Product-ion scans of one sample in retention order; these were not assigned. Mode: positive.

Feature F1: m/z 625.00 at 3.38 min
365.157: 2.5
363.162: 8.3
350.187: 15.0
349.373: 3.0
349.183: 100.0
329.071: 7.0
283.065: 5.8
279.094: 2.9
278.175: 2.4
255.084: 11.3
245.136: 3.2
243.149: 4.3
226.044: 5.1
223.152: 2.4
222.150: 17.1
220.133: 2.3
213.008: 2.6
201.047: 2.7
192.141: 3.0
174.149: 12.3
162.038: 7.2
157.051: 2.5
156.139: 3.7
149.023: 7.1
133.086: 2.2
129.055: 2.8
128.051: 2.4
122.094: 4.3
121.089: 35.3
120.081: 4.3
111.044: 5.1
99.009: 2.3
98.097: 2.3
91.055: 2.5
87.044: 2.7
84.960: 2.6

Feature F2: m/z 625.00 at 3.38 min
365.157: 2.6
363.163: 9.2
350.187: 14.9
349.373: 2.8
349.183: 100.0
329.070: 9.5
305.157: 2.4
283.065: 8.0
279.094: 2.8
255.084: 10.6
245.137: 3.4
243.149: 4.4
226.044: 7.4
223.152: 3.1
222.149: 19.4
220.133: 2.9
213.008: 2.4
201.047: 2.9
192.139: 3.4
174.149: 8.9
162.038: 5.2
157.050: 2.6
156.139: 2.5
149.024: 4.9
133.087: 2.7
129.056: 2.6
122.094: 5.5
121.089: 41.0
120.081: 4.7
115.055: 2.3
112.113: 2.4
111.045: 5.2
98.097: 2.3
91.054: 2.3
87.044: 2.8
84.960: 2.4

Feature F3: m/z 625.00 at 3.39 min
377.142: 2.7
365.156: 2.5
363.163: 11.1
351.189: 2.3
350.188: 14.4
349.373: 2.9
349.184: 100.0
329.071: 11.8
305.158: 3.2
283.065: 10.4
279.095: 2.8
255.084: 10.6
245.136: 2.8
243.149: 4.4
226.044: 9.1
223.152: 3.8
222.149: 26.3
220.133: 4.1
213.007: 2.5
201.047: 2.7
192.141: 4.7
174.148: 6.9
162.038: 4.6
157.051: 2.8
149.023: 3.9
136.077: 2.3
133.087: 2.5
129.055: 2.5
122.094: 7.0
121.089: 55.2
120.081: 5.7
112.112: 2.3
111.045: 5.3
91.055: 2.5
87.045: 2.5
84.960: 2.8

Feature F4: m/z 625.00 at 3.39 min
377.143: 3.4
365.158: 2.5
363.163: 15.9
350.187: 14.8
349.373: 2.9
349.184: 100.0
329.071: 12.1
305.157: 4.3
283.066: 10.1
279.094: 2.8
255.085: 11.4
245.136: 2.7
243.149: 4.8
226.044: 9.4
223.152: 4.8
222.149: 32.2
220.133: 4.2
213.007: 2.5
201.047: 2.6
192.140: 5.0
174.148: 5.5
162.092: 2.2
162.038: 4.0
157.050: 2.4
149.024: 3.6
136.076: 2.2
133.087: 2.6
129.056: 2.9
122.094: 8.4
121.089: 67.9
120.081: 6.7
112.112: 2.3
111.045: 5.6
91.054: 2.3
87.045: 2.9
84.960: 3.0

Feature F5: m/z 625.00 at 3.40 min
377.142: 2.1
365.159: 2.8
364.167: 2.9
363.163: 18.4
351.189: 2.2
350.187: 15.5
349.373: 3.4
349.184: 100.0
329.071: 8.8
305.157: 5.1
283.066: 7.4
279.095: 2.2
255.084: 9.6
243.149: 5.0
226.044: 5.9
223.152: 4.2
222.149: 27.8
220.134: 4.1
213.008: 2.5
201.048: 2.1
192.140: 5.1
174.149: 4.6
162.038: 3.3
157.051: 2.4
149.023: 2.4
136.076: 2.2
133.086: 2.6
129.056: 2.5
122.094: 7.1
121.089: 57.2
120.081: 5.7
111.045: 5.7
91.055: 2.2
89.060: 2.1
87.044: 2.4
84.960: 2.2

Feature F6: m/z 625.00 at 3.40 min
365.158: 2.7
363.163: 15.3
351.189: 2.3
350.187: 15.5
349.373: 3.7
349.184: 100.0
329.071: 4.5
305.157: 4.0
283.066: 4.0
255.084: 7.9
243.149: 5.6
226.044: 3.0
223.152: 2.6
222.149: 17.1
220.134: 3.2
213.008: 2.2
192.140: 4.0
174.148: 3.4
162.037: 2.7
149.024: 2.1
133.087: 2.5
129.056: 2.1
122.093: 3.9
121.089: 33.8
120.081: 3.4
111.045: 4.5

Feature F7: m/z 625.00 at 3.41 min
365.158: 3.5
363.163: 13.0
350.189: 10.6
349.183: 100.0
329.071: 2.7
305.158: 3.3
283.065: 2.1
255.084: 8.0
243.149: 8.5
222.149: 11.7
220.134: 3.4
213.008: 2.6
192.140: 4.0
174.148: 3.5
162.038: 3.1
157.050: 2.2
149.024: 2.5
133.086: 3.0
129.056: 2.1
122.094: 2.7
121.089: 22.4
120.082: 2.5
111.044: 4.4
89.060: 2.7
87.045: 2.3

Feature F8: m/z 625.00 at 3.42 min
394.231: 7.5
391.157: 2.9
365.157: 2.7
350.187: 14.7
349.183: 100.0
279.094: 5.1
255.084: 18.5
245.136: 4.4
243.149: 10.5
222.148: 3.2
220.134: 12.7
215.091: 2.7
213.007: 5.8
206.154: 5.3
201.046: 4.9
192.139: 11.6
174.148: 15.8
162.090: 3.4
162.037: 7.2
160.111: 3.6
157.050: 5.2
156.138: 4.3
149.023: 8.1
137.083: 2.8
136.076: 4.6
131.063: 3.8
129.056: 4.3
121.089: 6.5
112.112: 4.4
111.045: 6.6
108.081: 3.4
99.008: 4.3
98.097: 3.6
91.054: 3.2
87.044: 7.0
84.960: 4.0

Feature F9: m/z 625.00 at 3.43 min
394.230: 17.5
350.187: 14.7
349.183: 100.0
279.095: 11.1
255.084: 40.6
245.136: 9.8
243.149: 14.2
238.144: 7.5
222.149: 6.8
220.134: 31.0
213.008: 10.4
206.154: 14.5
201.047: 9.8
192.139: 26.3
174.148: 27.8
162.092: 7.3
162.038: 15.9
160.111: 8.2
159.104: 7.2
158.097: 8.6
157.050: 10.5
156.138: 8.2
149.023: 15.0
136.076: 11.9
131.061: 7.5
129.055: 7.1
121.088: 14.7
120.082: 6.7
112.112: 9.4
111.045: 13.1
108.081: 8.7
99.008: 9.4
98.097: 7.0
91.054: 7.3
87.044: 13.9
84.960: 10.4

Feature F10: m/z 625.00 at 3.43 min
394.231: 49.6
349.183: 100.0
279.095: 30.0
255.084: 79.3
245.137: 18.6
243.150: 22.9
238.144: 22.6
222.149: 20.7
220.134: 81.9
213.008: 18.7
206.154: 35.2
202.123: 18.0
201.047: 27.9
192.140: 64.4
174.148: 54.0
172.113: 16.4
162.091: 16.2
162.038: 34.2
160.112: 20.3
159.103: 17.2
158.096: 16.7
157.050: 21.2
149.024: 27.2
148.076: 16.7
136.076: 28.5
131.061: 16.7
121.089: 41.2
120.081: 15.8
115.054: 17.2
112.112: 26.4
111.045: 24.8
108.081: 19.9
98.097: 15.4
91.055: 22.3
87.044: 29.3
84.960: 25.0

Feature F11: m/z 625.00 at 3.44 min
506.332: 20.2
394.231: 61.4
349.184: 45.4
279.094: 28.9
255.084: 77.9
243.150: 21.3
238.145: 28.1
222.148: 25.5
220.133: 100.0
206.154: 44.1
202.122: 20.5
201.047: 28.5
192.139: 84.6
174.148: 38.9
172.114: 21.3
162.092: 23.4
162.038: 44.0
159.105: 19.8
158.096: 24.2
157.050: 19.1
150.092: 20.2
149.023: 27.3
148.076: 20.6
137.083: 24.3
136.076: 39.8
131.061: 19.2
121.089: 62.4
120.082: 19.0
115.054: 18.0
112.112: 30.5
111.044: 20.6
108.081: 20.5
98.096: 19.1
91.055: 22.6
87.044: 18.4
84.960: 30.2

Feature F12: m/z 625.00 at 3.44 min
506.331: 16.5
433.203: 16.4
394.230: 54.9
349.183: 18.0
347.121: 16.8
330.182: 25.1
279.095: 26.5
267.026: 18.3
255.084: 48.8
243.149: 25.2
238.145: 22.9
222.149: 23.1
220.134: 100.0
219.024: 16.1
206.154: 38.3
201.047: 25.7
192.139: 89.5
174.149: 24.8
162.091: 20.5
162.038: 41.0
160.111: 16.9
159.104: 18.5
158.097: 21.2
150.092: 17.2
149.024: 22.2
148.076: 18.6
137.082: 18.2
136.075: 35.0
121.089: 59.9
120.081: 18.9
115.055: 17.5
112.113: 26.8
111.044: 19.4
108.080: 22.3
91.055: 21.9
84.960: 23.7

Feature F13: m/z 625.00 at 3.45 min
506.330: 13.1
433.204: 14.1
394.231: 46.9
347.121: 15.1
330.181: 22.5
287.111: 12.6
279.094: 19.3
267.026: 21.5
255.084: 33.5
243.149: 21.0
238.144: 18.2
222.149: 19.8
221.135: 15.6
220.133: 100.0
219.023: 18.5
206.155: 33.1
201.047: 21.2
192.139: 95.0
191.081: 15.7
174.149: 14.5
172.112: 16.6
162.092: 22.6
162.038: 28.1
159.104: 16.7
158.097: 16.2
148.076: 17.5
146.097: 12.5
137.083: 23.4
136.076: 35.3
131.062: 14.5
121.089: 54.2
120.081: 17.1
112.112: 18.6
108.081: 18.1
91.055: 14.8
84.960: 20.5

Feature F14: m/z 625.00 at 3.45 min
433.203: 12.9
394.231: 39.0
392.215: 12.6
330.181: 16.6
287.111: 16.1
279.094: 14.0
267.026: 16.3
255.084: 23.9
243.149: 15.4
238.144: 13.3
222.148: 17.7
221.136: 14.4
220.133: 96.1
219.023: 13.8
206.154: 30.4
201.047: 14.4
193.141: 11.5
192.139: 100.0
191.081: 11.1
172.113: 12.4
162.091: 18.7
162.038: 25.6
160.112: 11.8
159.104: 11.6
158.097: 13.4
148.075: 15.2
137.083: 25.8
136.076: 34.2
131.062: 11.6
121.089: 42.6
120.082: 12.0
112.112: 14.6
111.045: 10.1
108.081: 17.3
91.054: 11.6
84.959: 13.2

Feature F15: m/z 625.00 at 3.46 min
506.331: 10.6
433.205: 14.6
394.231: 39.5
392.216: 15.3
330.181: 13.6
287.111: 26.0
279.093: 13.5
267.026: 13.0
255.084: 23.1
243.149: 10.0
238.144: 13.6
222.149: 17.9
221.136: 13.7
220.134: 100.0
219.022: 10.4
206.154: 38.2
201.047: 13.9
193.141: 11.3
192.139: 97.5
188.144: 10.3
172.112: 11.3
162.092: 18.8
162.038: 24.7
160.112: 14.2
159.104: 14.9
158.097: 14.3
148.076: 15.2
137.084: 25.2
136.076: 34.6
131.060: 13.4
121.089: 47.1
120.081: 11.2
112.113: 13.9
108.081: 15.3
91.054: 10.7
84.960: 14.6

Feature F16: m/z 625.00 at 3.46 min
506.330: 14.7
433.203: 22.3
394.230: 56.3
392.214: 16.9
287.111: 45.3
279.095: 19.2
275.144: 14.0
255.084: 27.7
238.145: 15.1
222.148: 24.3
221.136: 14.4
220.133: 99.0
206.154: 62.5
201.046: 16.6
192.139: 100.0
188.144: 16.7
175.051: 12.4
174.148: 13.1
172.111: 12.2
163.046: 13.9
162.091: 21.4
162.038: 37.0
160.111: 18.0
159.104: 24.4
158.097: 18.0
148.076: 16.8
137.084: 23.2
136.076: 35.8
131.061: 25.0
121.089: 64.2
120.081: 15.7
112.112: 17.9
111.044: 12.3
108.081: 17.0
91.055: 14.4
84.960: 18.9

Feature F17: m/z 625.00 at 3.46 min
539.268: 18.8
506.331: 28.3
433.204: 38.7
410.091: 17.9
394.231: 95.6
392.215: 19.5
287.110: 96.4
279.095: 26.5
275.145: 27.7
255.084: 41.9
222.149: 42.3
220.134: 97.6
206.154: 100.0
201.047: 31.8
192.139: 97.5
188.143: 23.5
175.050: 17.9
174.148: 17.5
163.048: 24.3
162.091: 23.9
162.039: 61.5
160.111: 28.6
159.105: 36.2
158.097: 26.9
148.075: 17.7
137.082: 24.2
136.076: 35.0
131.061: 41.6
130.065: 17.9
121.089: 98.5
120.080: 24.1
115.054: 18.4
112.112: 26.0
108.080: 20.4
91.055: 22.1
84.960: 28.0

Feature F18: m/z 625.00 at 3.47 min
539.266: 15.6
506.330: 23.9
433.204: 35.0
410.090: 16.8
394.231: 80.3
287.110: 100.0
279.094: 23.3
275.146: 23.7
255.084: 33.4
229.068: 12.8
222.149: 37.9
220.133: 45.6
206.154: 68.8
202.051: 13.2
201.047: 24.3
192.139: 41.0
188.143: 14.9
175.051: 16.0
174.149: 15.4
163.049: 21.2
162.092: 12.6
162.038: 50.7
160.111: 21.9
159.104: 24.8
158.095: 16.1
136.076: 21.2
131.061: 32.2
122.095: 14.6
121.089: 84.1
120.081: 21.8
115.054: 14.5
112.113: 21.4
111.045: 16.0
108.081: 18.1
91.055: 19.0
84.960: 23.9

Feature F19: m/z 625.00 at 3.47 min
539.266: 11.7
506.331: 20.7
433.203: 27.3
410.090: 12.3
394.231: 67.7
288.114: 11.5
287.110: 100.0
279.094: 19.4
275.146: 20.3
255.084: 24.0
229.068: 12.0
222.149: 31.6
220.133: 19.3
206.154: 38.9
201.046: 16.6
192.139: 16.2
188.144: 10.9
174.148: 11.9
163.048: 19.6
162.038: 43.9
160.112: 15.2
159.105: 15.4
158.097: 11.2
136.076: 11.0
131.061: 21.6
130.065: 10.7
122.094: 11.2
121.089: 76.3
120.082: 17.5
115.054: 13.2
113.023: 10.4
112.113: 16.8
111.045: 11.9
108.081: 14.0
91.054: 15.7
84.960: 19.1

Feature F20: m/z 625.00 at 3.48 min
539.269: 10.7
506.332: 15.7
479.285: 11.6
433.204: 27.4
410.091: 14.0
395.233: 9.5
394.231: 58.8
303.141: 8.4
288.114: 11.1
287.111: 100.0
279.094: 14.9
275.145: 12.8
255.083: 19.2
229.071: 14.8
222.149: 26.9
220.133: 9.8
206.153: 20.6
201.048: 15.3
192.140: 8.2
174.148: 10.2
163.049: 17.1
162.038: 40.9
160.112: 9.4
131.061: 12.6
130.066: 8.8
122.093: 9.6
121.089: 70.3
120.081: 13.1
115.053: 8.2
113.024: 10.7
112.112: 13.6
111.045: 11.1
108.081: 13.2
91.054: 12.0
84.960: 16.0
77.039: 8.2

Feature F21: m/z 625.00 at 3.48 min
539.267: 10.7
506.331: 14.2
479.283: 10.9
433.204: 28.1
410.090: 18.3
395.233: 11.2
394.231: 60.1
303.142: 9.7
288.115: 12.0
287.111: 100.0
279.096: 13.1
275.147: 7.4
255.084: 18.8
229.070: 14.4
222.149: 24.4
206.154: 15.7
201.048: 12.7
189.139: 9.8
174.149: 10.0
163.047: 17.9
162.038: 50.7
160.113: 8.0
138.093: 8.1
130.065: 8.0
122.095: 10.5
121.089: 69.0
120.081: 12.2
115.054: 7.9
113.023: 11.0
112.112: 11.8
111.045: 9.1
108.081: 11.3
107.060: 12.2
98.096: 7.8
91.054: 10.3
84.960: 14.4

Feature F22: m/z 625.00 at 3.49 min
539.267: 9.7
506.330: 14.3
479.283: 9.9
433.203: 24.9
410.091: 28.2
395.234: 12.3
394.231: 69.4
319.172: 6.7
303.141: 7.7
288.114: 11.9
287.110: 100.0
279.094: 12.4
255.083: 17.7
229.068: 13.0
222.149: 17.3
208.133: 7.0
206.153: 11.5
201.047: 11.4
189.139: 10.0
174.149: 8.4
163.046: 19.6
162.038: 72.3
130.065: 7.6
122.095: 7.9
121.089: 55.7
120.081: 10.7
115.054: 6.9
114.091: 6.6
113.024: 11.5
112.112: 11.0
111.044: 8.8
108.081: 10.1
107.061: 14.8
98.097: 6.7
91.054: 10.2
84.960: 12.4

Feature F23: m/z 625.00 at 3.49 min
539.268: 9.4
506.331: 14.1
479.283: 9.4
471.353: 7.2
433.203: 24.3
411.095: 7.8
410.090: 38.8
395.234: 15.6
394.231: 84.3
303.141: 7.5
288.114: 12.9
287.110: 99.4
279.094: 12.1
266.182: 7.4
255.083: 17.3
229.069: 15.0
222.149: 13.9
208.135: 8.9
206.154: 11.8
201.047: 11.2
189.139: 9.7
174.148: 7.5
163.046: 22.7
162.038: 100.0
130.066: 7.3
121.089: 47.0
120.081: 8.9
115.055: 7.4
114.091: 8.4
113.023: 12.4
112.112: 10.5
111.045: 9.3
108.081: 10.2
107.061: 13.6
91.055: 9.0
84.960: 10.5

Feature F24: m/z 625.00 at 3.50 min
539.266: 9.6
506.331: 14.8
471.354: 8.5
433.204: 26.1
411.094: 7.1
410.090: 37.4
395.233: 15.6
394.231: 86.7
303.141: 7.2
289.162: 7.2
288.114: 11.5
287.110: 100.0
279.093: 10.3
266.184: 7.8
255.084: 13.9
229.069: 16.7
222.149: 8.7
215.126: 7.0
208.134: 8.8
206.154: 15.8
201.047: 9.5
174.148: 7.4
163.046: 24.7
162.038: 96.1
160.112: 7.3
121.089: 37.2
120.082: 9.0
115.054: 7.5
114.092: 7.5
113.023: 12.4
112.112: 8.3
111.045: 7.5
108.081: 9.7
107.060: 9.0
91.055: 9.1
84.960: 10.8

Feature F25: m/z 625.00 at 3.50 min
539.268: 8.6
506.330: 14.7
471.355: 9.0
433.203: 24.5
410.090: 28.6
395.234: 15.3
394.231: 80.5
303.141: 7.0
289.162: 7.5
288.114: 11.9
287.110: 100.0
279.094: 9.7
255.083: 12.3
229.069: 17.4
222.149: 8.3
220.133: 7.2
215.126: 7.4
208.133: 7.2
206.154: 17.1
201.047: 8.7
174.148: 6.8
163.047: 22.1
162.038: 73.4
160.112: 7.1
152.069: 6.8
146.024: 6.7
130.066: 6.8
121.089: 30.4
120.081: 7.2
115.054: 7.2
114.092: 7.9
113.023: 11.5
112.113: 9.7
108.081: 8.9
91.054: 9.1
84.960: 9.7

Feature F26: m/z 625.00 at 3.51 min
539.267: 8.6
506.331: 12.5
471.354: 7.5
433.204: 26.3
410.090: 18.0
395.234: 12.5
394.231: 67.7
303.141: 6.3
289.162: 7.2
288.114: 11.1
287.111: 100.0
279.094: 9.8
255.083: 10.2
229.069: 18.0
222.149: 6.9
220.135: 7.8
208.135: 7.0
206.154: 15.6
201.047: 10.4
174.149: 6.2
163.048: 19.5
162.038: 51.2
160.112: 6.0
159.105: 6.8
158.097: 5.8
152.069: 6.6
130.066: 6.4
121.089: 27.6
120.081: 8.2
115.055: 6.8
114.092: 7.3
113.024: 12.2
112.112: 9.9
108.081: 8.4
91.055: 9.7
84.960: 9.1

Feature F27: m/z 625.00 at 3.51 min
539.267: 9.4
539.175: 10.8
506.331: 12.8
433.204: 26.6
410.089: 10.2
395.233: 10.0
394.231: 54.7
319.171: 5.7
303.140: 6.2
289.162: 7.2
288.113: 12.2
287.110: 100.0
279.095: 8.9
255.082: 11.0
238.144: 5.7
229.069: 18.9
222.149: 6.4
220.133: 6.7
208.133: 6.1
206.154: 13.6
201.047: 9.8
174.149: 5.8
172.112: 5.6
163.049: 15.1
162.038: 32.6
160.112: 5.9
121.089: 23.2
120.081: 6.0
115.054: 6.7
114.092: 6.9
113.023: 12.5
112.112: 9.6
108.081: 7.5
91.055: 9.5
84.960: 10.2
77.039: 5.9

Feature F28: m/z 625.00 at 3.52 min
539.268: 8.2
539.174: 10.8
506.332: 13.3
437.235: 5.8
433.203: 21.7
410.090: 5.4
395.234: 8.2
394.231: 44.7
319.172: 6.5
303.141: 7.2
289.162: 6.5
288.114: 12.3
287.110: 100.0
279.094: 9.4
255.080: 10.7
229.069: 20.2
220.133: 7.0
208.134: 5.5
206.154: 8.5
201.047: 8.9
163.049: 10.9
162.039: 19.8
160.111: 5.8
152.069: 5.9
149.023: 5.2
130.065: 6.0
127.073: 6.2
121.089: 16.2
120.081: 5.3
115.055: 6.0
114.091: 5.4
113.023: 12.3
112.112: 10.3
108.081: 6.7
91.055: 8.5
84.960: 9.7

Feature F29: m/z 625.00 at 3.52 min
539.268: 7.4
539.174: 8.5
506.331: 12.5
433.204: 18.8
395.235: 7.1
394.231: 40.2
319.172: 6.0
303.143: 7.6
289.162: 6.1
288.114: 13.5
287.110: 100.0
279.096: 9.0
255.083: 7.1
238.145: 5.5
229.070: 21.4
220.134: 8.3
208.133: 5.9
206.154: 5.0
202.123: 4.5
201.046: 8.4
174.148: 6.0
163.048: 5.3
162.038: 12.2
160.111: 5.6
152.068: 4.5
149.023: 4.8
130.065: 6.2
127.074: 6.0
121.089: 10.3
120.082: 5.6
115.054: 5.3
113.023: 13.1
112.112: 8.7
108.081: 5.8
91.054: 7.7
84.960: 9.2

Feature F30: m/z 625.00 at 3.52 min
539.268: 6.5
539.174: 4.5
506.331: 12.0
433.204: 19.7
395.234: 7.1
394.231: 37.3
319.172: 4.7
303.141: 6.8
289.162: 6.4
288.114: 11.7
287.110: 100.0
279.094: 8.0
255.081: 4.9
238.144: 6.0
229.069: 22.2
220.133: 7.8
208.133: 6.5
201.047: 7.8
174.149: 4.5
164.072: 4.2
162.039: 11.0
152.068: 5.1
130.064: 6.7
127.074: 4.4
121.089: 6.7
120.081: 4.4
115.054: 5.2
114.092: 4.9
113.023: 12.8
112.112: 8.3
108.081: 4.9
105.070: 4.7
98.097: 4.4
91.055: 8.1
84.960: 8.4
77.039: 4.3

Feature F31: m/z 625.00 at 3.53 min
539.268: 6.4
506.330: 10.2
434.209: 3.5
433.204: 20.2
407.188: 5.0
395.232: 5.6
394.231: 29.4
319.173: 4.4
303.142: 6.5
289.162: 5.8
288.114: 12.1
287.110: 100.0
279.093: 5.5
238.145: 5.5
229.069: 19.4
220.133: 7.0
215.126: 4.2
208.134: 7.5
202.123: 4.1
201.047: 5.9
174.148: 3.5
174.130: 3.8
162.039: 8.2
152.069: 5.7
130.066: 5.5
121.089: 4.2
115.055: 4.2
114.092: 3.8
113.024: 12.5
112.113: 7.2
108.081: 3.9
105.070: 4.2
91.054: 5.9
85.029: 3.7
84.960: 7.1
77.039: 3.8

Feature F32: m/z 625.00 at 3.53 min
539.267: 5.2
506.331: 10.1
471.355: 3.8
434.209: 4.2
433.204: 20.7
407.189: 5.3
395.233: 5.1
394.230: 25.7
319.171: 3.7
303.143: 5.9
289.161: 6.2
288.114: 11.0
287.282: 3.1
287.110: 100.0
279.095: 5.6
238.144: 5.4
229.069: 17.8
220.133: 7.0
215.125: 4.1
208.134: 8.2
202.123: 3.7
201.047: 5.2
174.148: 3.7
162.039: 7.2
152.068: 4.8
130.065: 4.7
128.062: 3.4
115.055: 4.0
114.092: 3.0
113.024: 12.6
112.112: 5.2
108.080: 3.6
105.070: 3.9
91.055: 5.0
84.960: 6.0
77.039: 3.0

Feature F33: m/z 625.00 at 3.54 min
539.267: 5.2
506.331: 10.3
471.354: 4.7
434.208: 4.5
433.204: 24.5
407.188: 6.3
395.233: 6.0
394.231: 29.6
393.209: 5.1
319.172: 4.0
303.141: 6.0
289.163: 8.5
288.114: 12.0
287.110: 100.0
279.095: 5.8
238.144: 5.8
229.069: 18.5
220.134: 7.2
215.126: 5.3
208.133: 7.3
202.123: 4.1
201.047: 5.3
174.149: 3.5
162.039: 8.1
152.070: 5.2
130.066: 4.4
117.062: 4.7
115.054: 3.9
114.091: 3.4
113.023: 12.8
112.112: 5.6
108.081: 3.5
105.071: 3.5
91.054: 4.8
85.029: 3.6
84.960: 6.2

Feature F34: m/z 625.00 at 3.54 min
539.268: 5.4
506.331: 12.2
471.354: 4.9
447.147: 3.7
434.208: 4.8
433.204: 25.0
407.188: 7.6
395.234: 7.4
394.230: 40.0
393.208: 8.8
319.172: 4.1
303.142: 4.7
289.163: 8.8
288.114: 11.2
287.110: 100.0
279.094: 6.6
238.145: 5.3
229.069: 19.2
220.133: 6.8
215.125: 4.8
208.134: 6.1
202.122: 4.4
201.047: 5.8
174.149: 3.5
172.112: 3.4
162.038: 8.4
152.069: 4.5
130.065: 3.7
115.054: 3.9
114.092: 4.2
113.023: 13.4
112.113: 6.0
108.082: 3.7
105.070: 3.6
91.055: 5.5
84.960: 7.0

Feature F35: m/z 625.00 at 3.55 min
539.266: 5.7
506.330: 13.7
471.353: 6.1
447.147: 4.3
434.207: 4.2
433.204: 21.7
407.189: 10.9
395.233: 11.5
394.230: 63.3
393.208: 14.6
319.173: 4.4
303.141: 3.7
289.163: 7.3
288.114: 12.1
287.110: 100.0
279.096: 6.4
238.143: 4.1
229.069: 23.1
220.134: 5.8
215.126: 5.9
208.134: 5.1
201.046: 5.7
174.149: 4.4
171.065: 3.9
162.038: 10.8
152.068: 4.4
130.066: 4.2
115.054: 4.3
114.092: 5.4
113.023: 14.8
112.112: 6.3
105.070: 3.6
98.097: 3.6
91.054: 5.9
85.029: 3.6
84.960: 7.3

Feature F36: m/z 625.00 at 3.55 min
539.267: 5.7
507.333: 4.0
506.330: 16.1
471.353: 7.2
447.147: 4.7
433.203: 15.7
407.188: 13.1
395.233: 15.3
394.230: 83.4
393.209: 27.7
331.137: 4.2
319.171: 3.8
289.163: 5.1
288.114: 11.7
287.110: 100.0
279.094: 7.6
229.069: 29.5
220.134: 4.1
215.126: 7.8
201.047: 7.3
174.148: 4.5
172.112: 4.1
162.039: 14.8
152.069: 5.5
144.102: 4.0
117.057: 3.8
115.054: 4.8
114.092: 7.4
113.024: 14.8
112.112: 8.3
108.081: 3.6
105.070: 3.8
91.054: 6.5
85.029: 4.0
84.960: 8.2
77.039: 3.9

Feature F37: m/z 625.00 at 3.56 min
539.268: 6.9
507.335: 5.2
506.331: 22.2
471.354: 9.3
447.148: 6.4
433.202: 9.6
407.188: 17.0
395.233: 17.7
394.230: 97.5
393.209: 45.6
331.135: 5.1
319.170: 4.4
288.114: 11.9
287.110: 100.0
279.094: 9.1
229.069: 35.7
215.126: 10.8
201.046: 7.5
192.049: 4.4
174.148: 4.7
172.112: 5.0
162.039: 18.7
158.096: 4.3
152.070: 4.6
144.102: 4.5
134.060: 4.3
130.065: 4.3
121.090: 5.0
117.058: 5.7
115.054: 5.9
114.092: 8.4
113.023: 14.3
112.112: 8.1
108.081: 4.5
91.054: 7.1
84.960: 10.1

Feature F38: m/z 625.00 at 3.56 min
539.269: 7.9
507.335: 7.1
506.330: 30.5
471.354: 11.0
447.147: 8.2
433.205: 6.4
409.186: 5.3
407.189: 26.0
395.231: 17.5
394.229: 100.0
393.209: 86.7
349.182: 4.9
331.134: 5.5
319.169: 5.1
288.114: 10.9
287.110: 94.0
279.093: 9.7
229.069: 42.8
215.126: 14.2
201.047: 8.9
192.049: 6.1
174.147: 5.9
172.112: 5.6
162.038: 20.1
152.070: 5.2
144.103: 5.3
134.060: 5.5
117.058: 5.0
115.055: 6.8
114.092: 7.9
113.023: 12.6
112.112: 10.6
108.081: 4.8
98.097: 6.0
91.054: 9.2
84.960: 10.5

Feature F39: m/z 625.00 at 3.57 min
539.267: 5.1
507.335: 5.5
506.332: 25.2
471.354: 7.4
447.147: 7.4
409.182: 4.0
408.194: 4.0
407.188: 23.7
395.230: 12.7
394.227: 68.1
393.209: 100.0
331.135: 4.2
288.113: 7.1
287.110: 56.1
279.094: 7.8
229.070: 31.0
215.126: 14.2
201.047: 7.9
192.048: 5.5
174.149: 4.9
172.112: 4.1
164.071: 4.2
162.038: 12.6
135.081: 3.9
133.085: 4.0
130.066: 4.6
117.058: 4.5
115.054: 4.6
114.092: 5.7
113.023: 7.3
112.113: 8.3
108.081: 4.0
98.097: 4.4
91.054: 7.3
84.960: 8.2
77.039: 4.3

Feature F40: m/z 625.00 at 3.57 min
507.337: 3.7
506.333: 17.6
471.356: 3.9
447.150: 4.7
407.190: 18.8
395.229: 7.8
394.226: 44.6
393.211: 100.0
331.136: 3.9
288.115: 4.2
287.111: 35.1
279.095: 5.3
229.070: 22.1
215.126: 12.4
201.049: 4.5
192.050: 4.1
174.149: 4.1
162.039: 7.2
133.087: 4.2
128.051: 3.7
117.058: 3.6
114.092: 4.1
113.024: 6.7
112.113: 8.4
108.082: 3.9
100.113: 4.0
98.097: 5.2
93.068: 3.8
91.054: 8.1
89.060: 5.2
84.960: 16.1
83.086: 4.4
81.071: 4.3
79.054: 5.0
77.039: 8.4
55.054: 5.2

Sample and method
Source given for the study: cover crops
Run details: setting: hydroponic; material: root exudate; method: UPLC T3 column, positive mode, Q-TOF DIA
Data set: CoverCrop RootExudates LCMS/MS DIA
Repository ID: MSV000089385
